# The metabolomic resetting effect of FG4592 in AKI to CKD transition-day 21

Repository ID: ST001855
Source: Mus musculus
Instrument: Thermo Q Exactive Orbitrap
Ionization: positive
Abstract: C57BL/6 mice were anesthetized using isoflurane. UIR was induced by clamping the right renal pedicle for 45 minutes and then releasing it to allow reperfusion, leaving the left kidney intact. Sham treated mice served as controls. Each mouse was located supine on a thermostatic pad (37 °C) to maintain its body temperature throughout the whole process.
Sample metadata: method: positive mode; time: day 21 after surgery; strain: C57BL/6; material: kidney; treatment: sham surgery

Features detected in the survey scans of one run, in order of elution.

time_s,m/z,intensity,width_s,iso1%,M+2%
226,169.1,3.2e5,16,-,-
226,221.2,2.7e5,35,-,-
226,154.1,2.4e5,73,-,-
226,436.3,2.4e5,151,-,-
226,120.1,2.3e5,18,-,-
226,213.1,2.1e5,6,-,-
226,271.1,1.9e5,7,-,-
227,205.1,2.4e6,4,-,-
227,130.1,7.4e5,18,10,-
227,237.2,4.6e5,9,-,-
227,88.1,2.8e5,15,-,-
227,164.1,2.7e5,7,-,-
227,170.1,2.1e5,24,-,-
227,176.1,2.1e5,34,-,-
227,172.1,1.9e5,12,-,-
229,123.1,1.8e6,6,-,-
229,138.1,5.5e5,18,-,-
230,127.0,2.3e6,7,15,23
230,160.0,1.1e6,6,11,-
230,260.1,4.1e5,18,-,-
230,115.1,2.6e5,7,-,-
230,169.1,2.5e5,7,-,-
230,155.1,2.3e5,31,-,-
230,84.1,2.1e5,19,-,-
230,164.1,2.0e5,24,-,-
230,145.1,1.8e5,15,-,-
232,123.1,2.3e6,6,-,-
232,150.0,2.1e6,13,-,-
232,171.1,2.1e6,12,-,-
232,143.0,1.1e6,25,-,-
232,144.1,7.9e5,9,-,-
232,136.1,7.9e5,18,-,-
232,115.0,5.8e5,18,-,-
232,153.0,5.7e5,15,-,-
232,158.1,5.2e5,9,-,-
232,218.1,5.1e5,18,-,-
232,218.2,5.0e5,6,-,-
232,88.0,4.5e5,40,-,-
232,99.1,4.4e5,13,-,-
232,137.1,4.3e5,7,-,-
232,153.1,3.9e5,15,-,-
232,152.1,3.4e5,39,-,-
232,131.1,3.3e5,21,-,-
232,99.0,2.8e5,15,-,-
232,139.0,2.7e5,25,-,-
232,142.1,2.7e5,42,-,-
232,249.1,2.4e5,6,-,-
232,168.1,2.3e5,29,-,-
232,112.0,2.3e5,56,-,-
232,174.1,2.2e5,49,-,-
232,163.0,2.1e5,25,-,-
232,147.1,2.0e5,22,-,-
233,145.1,2.4e6,9,-,-
233,183.0,9.3e5,6,11,25
233,119.1,5.9e5,21,-,-
235,86.1,6.0e5,193,-,-
235,158.1,4.4e5,18,-,-
235,237.1,3.7e5,13,-,-
235,112.1,2.6e5,9,-,-
236,205.1,2.5e6,13,12,5
236,123.1,2.1e6,12,-,-
236,102.1,1.9e6,15,-,-
236,128.1,1.4e6,16,-,-
236,199.2,9.3e5,19,16,-
236,138.1,5.0e5,9,-,-
236,160.1,4.6e5,19,-,-
236,137.1,3.8e5,9,-,-
236,152.1,3.5e5,16,-,-
236,135.1,3.1e5,31,-,-
236,112.1,2.6e5,55,-,-
237,127.0,2.3e6,21,-,-
237,101.1,1.6e6,7,-,-
237,102.1,1.1e6,7,-,-
237,172.2,2.0e5,24,-,-
239,145.0,2.6e6,10,17,-
239,264.1,2.6e6,22,12,-
239,113.0,1.6e6,7,-,-
239,246.1,9.7e5,22,13,-
239,156.1,1.9e5,19,-,-
240,102.1,1.7e6,6,-,-
240,138.1,5.2e5,7,-,-
240,182.1,3.1e5,7,-,-
240,174.1,2.5e5,69,-,-
242,113.0,1.6e6,7,-,-
242,410.3,1.2e6,9,23,-
242,140.0,4.1e5,78,-,-
242,137.1,4.0e5,18,-,-
242,133.1,3.8e5,12,-,-
242,128.0,2.8e5,25,-,-
242,176.0,2.6e5,25,-,-
242,204.1,2.1e5,29,-,-
242,168.1,2.0e5,8,-,-
242,177.1,1.9e5,109,-,-
242,141.1,1.8e5,13,-,-
243,160.0,8.6e5,9,-,-
243,153.0,5.6e5,12,-,-
243,129.1,5.2e5,9,-,-
243,237.2,4.7e5,12,-,-
243,187.1,3.2e5,16,-,-
243,169.1,2.9e5,6,-,-
243,120.1,2.8e5,46,-,-
243,152.1,2.6e5,9,-,-
243,232.0,2.1e5,13,-,-
245,128.1,1.2e6,8,-,-
245,126.1,9.5e5,104,-,-
245,130.1,7.8e5,27,-,-
245,107.0,7.5e5,9,-,-
245,115.0,5.6e5,8,-,-
245,166.1,5.6e5,22,-,-
245,146.1,4.1e5,19,-,-
245,221.2,2.8e5,66,-,-
245,84.1,1.9e5,8,-,-
246,143.0,8.9e5,6,-,-
246,138.0,4.9e5,6,-,-
246,152.1,3.0e5,6,-,-
248,153.1,3.5e5,6,-,-
248,98.1,2.9e5,39,-,-
248,139.0,2.9e5,9,-,-
248,99.0,2.6e5,14,-,-
249,123.1,1.9e6,6,-,-
249,128.1,1.3e6,21,-,-
249,138.1,5.9e5,13,-,-
249,158.1,5.0e5,25,-,-
249,137.1,3.7e5,7,-,-
249,84.1,2.0e5,34,-,-
249,120.1,1.9e5,6,-,-
251,160.1,4.3e5,18,-,-
251,140.1,4.3e5,43,17,-
251,201.0,4.2e5,219,-,-
251,206.1,3.5e5,13,-,-
251,223.1,3.2e5,177,-,-
251,314.1,3.0e5,15,25,-
251,142.1,2.7e5,24,-,-
251,170.1,2.0e5,15,-,-
252,199.2,1.1e6,16,13,-
252,194.1,6.1e5,12,-,-
252,115.0,5.9e5,10,-,-
252,151.1,4.7e5,12,-,-
252,99.1,4.5e5,24,-,-
252,169.1,3.3e5,12,-,-
252,139.0,3.0e5,18,-,-
252,117.1,2.0e5,18,-,-
254,171.1,2.1e6,12,9,-
254,101.1,2.1e6,27,-,-
254,123.1,1.9e6,22,-,-
254,104.1,1.1e6,43,-,-
254,144.1,1.1e6,25,15,-
254,160.0,9.7e5,15,-,-
254,156.0,9.5e5,72,-,-
254,144.1,7.5e5,27,-,-
254,114.1,6.6e5,36,-,-
254,155.1,2.5e5,33,-,-
254,168.1,2.3e5,18,-,-
254,179.1,2.1e5,27,-,-
254,147.1,1.8e5,21,-,-
255,145.0,2.5e6,59,-,-
255,127.0,2.2e6,21,15,30
255,113.0,1.7e6,62,-,-
255,153.0,5.6e5,35,-,-
255,125.1,2.8e5,46,-,-
255,120.1,2.7e5,10,-,-
255,135.1,2.5e5,16,-,-
255,98.1,2.5e5,34,-,-
255,185.1,2.4e5,69,-,-
255,162.1,2.0e5,81,-,-
255,167.1,2.0e5,34,-,-
255,135.0,1.9e5,15,-,-
257,169.1,2.5e5,6,-,-
258,205.1,2.3e6,9,15,5
258,138.1,5.4e5,8,-,-
258,158.1,4.5e5,31,18,-
258,237.1,4.1e5,12,-,-
258,99.0,2.8e5,13,-,-
258,145.1,1.9e5,9,-,-
260,217.2,2.8e6,6,-,-
260,144.1,7.5e5,6,-,-
260,121.1,3.1e5,15,-,-
260,152.1,3.1e5,9,-,-
261,261.1,3.7e5,18,30,-
261,169.1,2.3e5,8,-,-
261,162.1,1.8e5,9,-,-
263,151.1,4.4e5,8,-,-
263,237.2,4.4e5,12,-,-
263,133.1,4.1e5,6,-,-
263,128.0,3.4e5,59,-,-
264,101.1,1.9e6,11,-,-
264,224.1,8.7e5,40,-,-
264,132.1,4.7e5,17,-,-
264,137.1,3.6e5,12,-,-
264,167.1,2.4e5,15,-,-
266,171.1,2.0e6,20,-,-
266,183.0,1.1e6,15,-,-
266,115.0,5.0e5,12,-,-
266,187.1,3.1e5,8,-,-
266,168.1,2.1e5,11,-,-
267,127.0,2.1e6,15,-,-
267,102.1,1.9e6,15,-,-
267,144.1,9.6e5,14,-,-
267,160.0,9.5e5,9,-,-
267,144.1,7.0e5,15,-,-
267,301.1,6.1e5,69,18,-
267,107.1,5.0e5,29,-,-
267,169.1,3.0e5,11,-,-
267,99.0,3.0e5,15,-,-
267,113.0,2.6e5,86,-,-
267,163.0,2.2e5,51,-,-
267,179.1,2.1e5,14,-,-
269,129.1,6.4e5,12,-,-
269,160.1,4.9e5,11,-,-
269,221.1,4.5e5,67,-,-
269,99.1,4.3e5,18,-,-
269,153.1,4.2e5,33,-,-
269,133.1,3.4e5,15,-,-
269,121.1,2.9e5,54,-,-
269,112.1,2.4e5,45,-,-
269,182.1,2.2e5,11,-,-
270,137.0,3.2e6,6,15,-
270,102.1,1.6e6,5,-,-
270,190.0,3.3e5,15,-,-
272,115.1,2.4e5,12,-,-
272,137.1,2.3e5,9,-,-
272,168.1,2.2e5,12,-,-
273,194.1,8.0e5,21,-,-
273,294.2,5.6e5,26,-,-
273,237.1,3.7e5,6,-,-
275,140.1,3.8e5,9,-,-
276,262.2,1.3e6,23,14,-
276,160.0,8.6e5,10,-,-
276,190.1,3.2e5,7,-,-
276,142.1,2.8e5,42,-,-
276,150.1,2.6e5,92,-,-
278,127.0,2.1e6,17,-,-
278,123.1,1.7e6,13,-,-
278,102.1,1.3e6,20,8,-
278,166.1,5.2e5,42,-,-
278,160.1,4.4e5,20,-,-
278,139.0,3.2e5,27,-,-
278,101.1,2.7e5,17,-,-
278,172.2,2.5e5,30,-,-
278,126.0,2.3e5,111,-,-
278,162.1,2.1e5,59,-,-
278,145.1,1.9e5,17,-,-
278,185.1,1.8e5,4,-,-
279,102.1,1.7e6,10,6,-
279,224.1,1.2e6,12,-,-
279,107.1,5.0e5,17,-,-
279,156.1,1.8e5,24,-,-
281,114.1,5.6e5,44,-,-
281,137.1,3.9e5,8,-,-
281,120.1,2.7e5,23,-,-
281,100.1,2.4e5,20,-,-
281,187.0,2.2e5,9,-,-
281,214.1,2.0e5,99,-,-
282,102.1,1.1e6,6,10,-
282,143.0,1.0e6,34,-,-
282,115.0,5.2e5,18,-,-
282,237.2,4.5e5,12,-,-
282,120.1,2.6e5,6,-,-
282,170.1,1.9e5,41,-,-
284,144.1,9.8e5,14,-,-
284,160.0,8.8e5,6,-,-
284,232.1,8.3e5,6,-,-
284,194.1,8.2e5,11,18,14
284,130.1,7.2e5,35,-,-
284,144.1,7.1e5,29,-,-
284,138.1,5.3e5,17,-,-
284,158.1,4.7e5,45,-,-
284,131.1,3.4e5,32,-,-
284,152.1,3.3e5,14,-,-
284,187.1,3.2e5,21,-,-
284,169.1,2.7e5,17,-,-
284,168.1,2.3e5,14,-,-
284,164.1,1.9e5,47,-,-
285,150.0,2.0e6,86,-,-
285,123.1,1.7e6,9,-,-
285,224.1,1.4e6,12,14,-
285,136.1,1.1e6,8,-,-
285,151.1,4.9e5,42,-,-
285,98.1,2.7e5,11,-,-
285,155.1,2.5e5,18,-,-
285,112.1,2.5e5,33,-,-
287,127.0,1.9e6,17,-,-
287,99.1,3.9e5,17,-,-
287,222.1,3.6e5,12,-,-
287,153.1,3.5e5,18,-,-
287,101.1,2.0e5,12,-,-
288,155.0,7.8e5,6,-,-
288,115.0,4.8e5,12,-,-
288,160.1,4.1e5,14,-,-
288,99.0,2.9e5,20,-,-
288,152.1,2.3e5,14,-,-
290,232.1,2.9e6,11,-,-
290,127.0,1.8e6,5,-,-
290,362.1,6.0e5,8,-,-
290,237.1,4.2e5,9,-,-
292,144.1,9.9e5,17,-,-
292,187.0,6.3e5,220,-,-
292,190.0,4.5e5,17,-,-
293,171.1,2.0e6,18,-,-
293,123.1,1.7e6,6,-,-
293,128.1,1.3e6,36,-,-
293,153.1,5.1e5,9,-,-
293,246.1,5.1e5,8,-,-
293,199.2,4.8e5,24,-,-
293,154.0,4.0e5,14,-,-
293,154.1,2.3e5,18,-,-
293,179.1,2.0e5,24,-,-
293,155.1,2.0e5,24,-,-
293,112.1,1.9e5,8,-,-
295,205.1,2.6e6,74,14,5
295,127.0,2.1e6,12,-,-
295,199.2,1.1e6,44,14,-
295,143.0,1.0e6,61,-,-
295,234.1,9.7e5,16,11,-
295,114.1,6.5e5,72,-,-
295,119.1,4.6e5,62,-,-
295,187.1,3.3e5,15,-,-
295,218.1,3.2e5,8,-,-
295,120.1,2.7e5,59,-,-
295,135.1,2.5e5,11,-,-
295,221.1,2.3e5,9,-,-
295,99.0,2.3e5,15,-,-
295,117.1,2.1e5,14,-,-
295,185.1,2.0e5,18,-,-
296,232.1,2.6e6,6,12,-
296,123.1,1.6e6,9,-,-
296,102.1,1.5e6,9,-,-
296,194.1,1.2e6,12,-,-
296,83.1,5.0e5,73,-,-
296,249.1,4.7e5,105,-,-
298,202.1,1.5e6,9,12,-
298,142.1,2.5e5,21,-,-
298,322.1,2.0e5,9,-,-
298,163.0,2.0e5,21,-,-
299,111.1,9.4e5,181,-,-
299,287.2,7.4e5,7,-,-
299,237.2,4.4e5,12,16,-
299,99.1,3.7e5,13,-,-
299,378.1,3.0e5,6,-,-
299,152.1,2.7e5,9,-,-
301,264.1,2.5e6,12,12,-
301,246.1,9.5e5,9,9,-
301,115.0,4.7e5,9,-,-
301,195.1,2.4e5,33,-,-
301,112.1,2.2e5,77,-,-
302,145.0,1.9e6,7,-,-
302,101.1,1.7e6,10,12,-
302,127.0,1.7e6,15,-,-
302,138.0,1.6e6,6,17,23
302,160.0,5.7e5,7,-,-
302,276.1,5.7e5,7,-,-
302,158.1,4.8e5,60,-,-
302,138.0,4.5e5,7,-,-
302,158.1,3.3e5,9,-,-
302,202.1,2.9e5,10,-,-
302,182.1,2.6e5,39,-,-
302,117.1,2.1e5,53,-,-
302,167.1,1.8e5,27,-,-
303,138.0,3.4e6,6,8,-
303,537.2,3.2e6,6,-,-
303,284.1,3.0e6,6,8,-
303,152.1,2.0e6,6,-,-
303,102.1,1.7e6,15,-,-
303,113.0,1.4e6,6,-,-
303,144.1,1.1e6,12,-,-
303,291.1,9.3e5,6,-,-
303,84.1,6.9e5,6,-,-
303,129.1,6.2e5,44,-,-
303,107.1,5.4e5,20,-,-
303,160.1,4.2e5,23,-,-
303,221.1,3.3e5,9,-,-
303,169.1,3.1e5,33,-,-
303,314.1,3.1e5,7,-,-
303,179.1,2.7e5,17,-,-
303,307.0,2.1e5,6,-,-
305,123.1,1.5e6,9,-,-
305,130.1,7.1e5,8,-,-
305,115.0,4.5e5,20,-,-
305,217.1,3.9e5,5,-,-
305,206.1,3.1e5,12,-,-
305,170.1,2.2e5,53,-,-
305,156.1,2.0e5,6,-,-
305,221.2,1.9e5,6,-,-
307,171.1,2.1e6,17,-,-
307,153.0,1.6e6,20,13,16
307,183.0,1.3e6,20,15,-
307,114.1,5.3e5,33,-,-
307,160.0,4.9e5,9,-,-
307,229.2,2.7e5,11,-,-
307,168.1,2.2e5,26,-,-
307,199.1,2.1e5,21,-,-
307,135.1,1.9e5,14,-,-
307,143.1,1.9e5,54,-,-
308,145.0,1.7e6,9,-,-
308,123.1,1.6e6,14,-,-
308,125.1,3.2e5,33,-,-
308,153.1,2.8e5,18,-,-
308,182.1,2.8e5,20,-,-
308,260.1,2.4e5,6,-,-
308,152.1,2.2e5,6,-,-
